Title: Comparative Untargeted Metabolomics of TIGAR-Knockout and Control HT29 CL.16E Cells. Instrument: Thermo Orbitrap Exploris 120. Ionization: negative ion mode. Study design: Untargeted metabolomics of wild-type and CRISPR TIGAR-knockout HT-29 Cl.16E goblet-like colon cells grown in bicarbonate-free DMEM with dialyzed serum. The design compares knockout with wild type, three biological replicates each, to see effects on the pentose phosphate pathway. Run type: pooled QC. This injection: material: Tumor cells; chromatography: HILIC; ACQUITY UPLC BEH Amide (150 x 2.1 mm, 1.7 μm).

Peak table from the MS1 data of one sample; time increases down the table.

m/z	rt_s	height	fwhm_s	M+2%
785.1725	91	7.6e5	6	-
637.1182	92	4.9e5	81	-
763.1465	92	1.0e6	87	-
727.5288	93	5.2e5	29	-
577.4839	93	4.6e5	18	-
571.4977	93	2.7e6	90	-
841.5084	93	5.9e5	23	-
91.0553	93	4.3e5	9	-
613.4605	94	1.1e6	21	-
593.1302	94	3.8e6	5	6
602.5289	94	4.2e5	24	-
615.4764	95	4.6e5	6	-
340.2026	95	7.6e5	28	-
673.1329	96	4.9e5	25	-
152.0273	96	4.6e6	5	36
167.8367	96	1.8e6	3	-
128.0353	96	7.9e5	7	-
282.2520	97	7.9e5	20	-
279.2330	97	8.8e5	18	-
110.0248	97	6.9e5	8	-
929.5615	97	6.5e5	25	-
293.1757	98	8.9e5	4	-
171.8318	98	6.3e5	8	-
1017.6136	99	4.7e5	20	-
891.1714	99	4.2e5	92	-
123.9021	99	2.4e6	10	-
612.0997	100	1.2e6	80	-
803.1387	100	5.6e5	27	-
481.0904	100	9.5e5	29	-
577.2635	100	4.3e5	24	-
181.0062	101	8.2e5	4	30
201.0138	101	7.5e5	4	-
445.1137	101	4.4e5	4	-
123.9021	101	2.5e6	2	-
199.0168	101	2.2e6	4	-
493.2420	102	6.2e5	11	-
165.0193	102	5.3e5	7	-
599.5292	103	2.6e6	87	-
167.8367	103	1.8e6	5	-
613.0922	103	1.1e6	29	-
